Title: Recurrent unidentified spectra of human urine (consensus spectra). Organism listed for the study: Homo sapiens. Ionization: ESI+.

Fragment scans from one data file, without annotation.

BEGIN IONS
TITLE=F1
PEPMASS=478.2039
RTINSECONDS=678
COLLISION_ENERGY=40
153.069 6
181.063 10
213.089 100
END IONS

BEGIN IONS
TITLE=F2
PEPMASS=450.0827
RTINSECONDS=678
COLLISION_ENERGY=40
56.965 4
85.029 5
98.976 4
110.976 11
128.986 15
130.066 14
146.997 6
164.071 17
170.997 10
178.225 10
188.039 10
206.011 5
206.049 14
207.010 12
216.035 4
228.034 6
232.029 37
235.005 6
246.045 15
247.004 4
249.020 6
250.039 100
256.029 17
268.050 25
274.039 45
274.108 9
274.145 5
286.040 11
292.050 10
293.010 12
302.034 6
314.034 6
330.030 14
332.045 7
348.040 5
408.061 10
END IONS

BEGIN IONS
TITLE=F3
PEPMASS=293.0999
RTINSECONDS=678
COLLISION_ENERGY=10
149.023 1
204.976 1
275.128 1
293.100 100
END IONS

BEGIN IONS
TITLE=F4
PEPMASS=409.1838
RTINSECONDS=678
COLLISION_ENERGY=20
409.184 100
END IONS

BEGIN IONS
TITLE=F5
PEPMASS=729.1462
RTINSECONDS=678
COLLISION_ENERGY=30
130.065 8
164.071 6
250.039 8
256.028 8
262.039 6
274.039 23
280.050 12
286.039 6
290.034 35
292.050 14
302.034 25
308.045 56
316.049 14
318.029 36
320.044 5
322.060 4
328.050 9
330.029 47
332.045 5
336.039 100
344.045 15
348.039 5
354.051 7
356.044 5
372.041 28
378.050 18
390.051 9
396.061 23
414.072 10
432.061 6
438.071 6
553.112 5
595.124 6
END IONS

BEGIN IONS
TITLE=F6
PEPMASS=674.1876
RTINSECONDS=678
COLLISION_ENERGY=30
265.123 6
291.102 10
309.112 44
327.123 43
335.092 8
353.103 100
376.119 7
498.155 5
END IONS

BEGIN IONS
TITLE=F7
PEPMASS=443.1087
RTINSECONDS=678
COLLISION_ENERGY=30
107.148 5
116.997 10
135.008 6
156.891 5
159.008 9
177.978 7
187.003 90
190.997 7
194.925 5
195.008 41
205.013 57
213.018 20
214.998 48
223.024 6
233.008 100
265.772 5
267.121 24
267.156 28
275.018 6
278.965 5
329.231 5
358.257 4
388.364 6
END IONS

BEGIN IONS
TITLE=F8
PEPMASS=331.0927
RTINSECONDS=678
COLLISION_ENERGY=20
155.104 1
184.004 2
270.076 1
308.900 1
331.093 100
END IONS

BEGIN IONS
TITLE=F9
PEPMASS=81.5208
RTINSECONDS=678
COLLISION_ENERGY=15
56.965 100
70.013 11
79.018 28
79.054 5
END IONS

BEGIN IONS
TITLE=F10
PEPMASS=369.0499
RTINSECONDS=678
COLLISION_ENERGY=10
176.071 25
232.997 7
251.008 8
260.992 16
279.003 88
297.013 12
302.019 6
334.092 9
341.055 12
359.065 13
369.050 100
END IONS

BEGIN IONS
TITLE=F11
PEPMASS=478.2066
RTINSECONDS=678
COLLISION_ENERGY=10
90.091 5
213.090 100
214.094 7
478.207 15
END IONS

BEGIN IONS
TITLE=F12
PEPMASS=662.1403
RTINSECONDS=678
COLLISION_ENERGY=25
232.997 4
262.039 6
275.008 7
280.049 6
290.034 36
303.002 4
308.045 47
316.050 5
318.029 38
322.060 7
330.998 14
336.039 100
350.056 7
354.050 8
378.050 32
396.061 46
414.071 33
438.071 16
466.066 4
494.061 4
554.083 5
END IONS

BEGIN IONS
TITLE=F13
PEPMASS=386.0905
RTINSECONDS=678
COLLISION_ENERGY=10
168.102 4
306.134 2
386.090 100
END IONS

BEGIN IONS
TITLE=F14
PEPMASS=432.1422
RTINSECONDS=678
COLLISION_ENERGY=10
184.053 1
256.110 1
432.142 100
END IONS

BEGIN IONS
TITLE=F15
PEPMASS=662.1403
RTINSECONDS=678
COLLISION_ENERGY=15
318.029 6
330.998 11
336.039 14
378.050 31
391.018 13
396.061 34
414.071 23
438.071 38
452.050 10
456.082 12
464.051 7
492.082 12
494.061 18
554.082 100
572.093 11
662.140 26
END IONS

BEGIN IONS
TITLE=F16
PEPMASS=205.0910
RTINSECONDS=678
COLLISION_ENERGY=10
144.992 1
163.003 1
181.973 1
183.078 1
205.091 100
END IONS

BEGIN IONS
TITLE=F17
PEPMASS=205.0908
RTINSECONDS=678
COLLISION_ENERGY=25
139.052 7
161.065 31
183.078 64
205.091 100
END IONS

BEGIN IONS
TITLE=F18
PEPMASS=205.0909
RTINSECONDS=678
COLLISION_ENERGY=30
84.960 4
126.044 9
139.052 42
145.018 5
152.059 6
161.065 100
163.028 17
183.078 90
189.044 15
205.091 40
END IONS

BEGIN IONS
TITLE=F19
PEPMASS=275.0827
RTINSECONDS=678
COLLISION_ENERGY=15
177.967 1
187.003 3
205.013 2
205.961 2
211.084 29
214.997 1
233.008 2
257.082 1
275.083 100
END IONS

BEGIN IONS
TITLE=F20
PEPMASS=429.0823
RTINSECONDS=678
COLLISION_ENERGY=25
132.011 11
186.992 15
187.003 48
195.008 37
198.991 11
205.013 38
213.019 24
214.986 12
214.998 34
217.002 13
232.997 30
233.008 100
251.007 15
253.106 15
253.141 49
260.992 61
275.019 27
279.003 59
327.139 20
341.055 17
351.155 17
369.050 36
END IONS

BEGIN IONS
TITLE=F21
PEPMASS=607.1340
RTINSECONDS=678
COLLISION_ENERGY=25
170.996 12
186.991 39
205.002 12
214.986 73
222.991 13
232.997 100
242.981 15
249.007 15
250.986 21
251.007 24
256.997 21
260.992 13
263.023 13
268.997 23
275.007 92
281.033 14
287.008 12
288.987 14
293.018 12
300.987 25
303.002 43
311.008 12
312.987 13
318.997 22
323.044 26
330.997 79
341.054 88
349.008 26
359.065 29
369.049 14
373.008 13
383.065 43
397.044 26
409.044 49
411.060 68
439.055 57
END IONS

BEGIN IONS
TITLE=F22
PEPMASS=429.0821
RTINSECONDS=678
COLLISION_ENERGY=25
89.060 7
133.086 4
159.008 6
170.996 11
180.981 13
186.992 18
187.003 65
189.007 9
195.008 43
198.991 15
200.971 8
205.013 31
213.018 20
214.986 20
214.998 61
217.002 14
219.029 4
232.997 34
233.008 100
235.061 4
242.981 13
247.023 5
251.007 12
252.128 4
253.106 9
253.141 89
253.178 10
257.008 6
260.992 82
275.019 25
279.003 50
341.055 20
359.029 13
359.066 6
369.049 30
END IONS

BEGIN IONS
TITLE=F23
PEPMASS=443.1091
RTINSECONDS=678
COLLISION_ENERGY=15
178.226 4
187.003 10
195.008 20
205.013 5
213.018 12
214.998 19
233.008 33
247.024 7
257.008 9
267.121 10
275.019 97
293.029 21
293.990 10
383.077 100
401.087 10
443.111 5
END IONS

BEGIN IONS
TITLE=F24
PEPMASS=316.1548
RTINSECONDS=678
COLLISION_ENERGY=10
170.060 1
195.149 1
233.889 1
241.074 1
251.899 2
269.910 1
270.076 1
274.950 1
274.984 1
275.021 1
275.042 1
288.087 1
316.154 100
END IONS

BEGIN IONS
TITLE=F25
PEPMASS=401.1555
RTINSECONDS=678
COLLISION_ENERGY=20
61.039 100
107.049 35
165.091 9
225.110 10
END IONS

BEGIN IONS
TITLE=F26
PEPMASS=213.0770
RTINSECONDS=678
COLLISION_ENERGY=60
56.965 5
70.065 5
70.958 6
72.937 30
88.969 4
90.948 42
98.060 6
108.958 6
116.963 100
130.979 5
132.958 56
134.974 40
150.969 6
158.974 10
160.990 15
167.101 4
170.080 5
172.006 6
176.985 12
179.000 28
203.000 4
205.016 12
END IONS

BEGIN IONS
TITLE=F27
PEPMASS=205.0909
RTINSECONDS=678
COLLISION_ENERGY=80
56.965 100
100.991 8
119.002 16
END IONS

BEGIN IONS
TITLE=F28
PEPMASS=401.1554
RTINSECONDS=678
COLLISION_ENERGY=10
61.039 100
107.049 47
165.091 28
209.081 10
225.110 4
225.123 16
235.107 4
237.071 7
401.154 41
END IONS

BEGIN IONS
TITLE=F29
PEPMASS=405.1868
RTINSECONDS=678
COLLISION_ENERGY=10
229.154 100
230.157 7
405.187 75
END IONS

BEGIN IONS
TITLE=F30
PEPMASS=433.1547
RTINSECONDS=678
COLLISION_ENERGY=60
73.029 5
80.945 4
98.956 7
116.966 48
121.065 8
138.987 5
142.982 100
156.998 35
168.997 40
183.013 5
187.008 46
213.024 14
END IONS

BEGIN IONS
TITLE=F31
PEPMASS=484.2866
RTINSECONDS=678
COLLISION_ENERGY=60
114.066 100
END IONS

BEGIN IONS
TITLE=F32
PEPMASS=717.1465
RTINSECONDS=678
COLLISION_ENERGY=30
262.039 10
266.034 5
280.050 14
290.034 45
292.050 5
308.045 67
316.050 5
318.029 39
320.045 5
322.060 6
326.056 5
336.040 100
350.055 4
354.050 8
378.050 15
383.092 7
396.060 10
414.071 5
END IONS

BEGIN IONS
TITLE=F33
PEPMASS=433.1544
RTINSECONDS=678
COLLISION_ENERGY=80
80.945 13
98.956 13
116.966 100
121.065 6
130.982 7
142.982 42
156.998 19
168.997 9
END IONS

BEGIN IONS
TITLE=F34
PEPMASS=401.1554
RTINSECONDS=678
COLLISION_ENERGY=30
61.039 100
107.049 31
120.080 8
225.110 6
END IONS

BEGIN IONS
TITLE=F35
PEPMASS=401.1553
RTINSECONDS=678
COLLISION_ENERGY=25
61.039 100
107.049 35
120.080 5
225.110 10
END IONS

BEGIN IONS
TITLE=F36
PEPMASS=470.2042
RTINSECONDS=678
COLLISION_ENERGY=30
169.061 12
294.115 9
302.150 100
303.158 22
END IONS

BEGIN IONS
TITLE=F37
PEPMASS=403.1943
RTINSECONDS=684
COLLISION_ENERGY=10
290.136 100
END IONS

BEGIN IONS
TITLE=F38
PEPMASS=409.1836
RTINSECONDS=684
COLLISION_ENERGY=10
174.097 7
195.856 9
219.888 10
222.284 9
229.107 46
234.113 15
369.050 100
386.423 10
387.059 13
END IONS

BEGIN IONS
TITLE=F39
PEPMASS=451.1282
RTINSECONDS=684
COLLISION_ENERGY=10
74.884 1
150.930 1
152.818 1
160.111 1
343.254 1
352.177 1
391.103 1
430.492 1
451.128 100
END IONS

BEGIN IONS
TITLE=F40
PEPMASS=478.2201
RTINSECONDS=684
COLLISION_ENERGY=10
142.145 1
178.225 3
218.142 2
266.310 2
340.804 2
344.157 2
347.267 1
347.971 2
393.210 4
398.224 2
415.990 2
433.159 4
478.218 100
END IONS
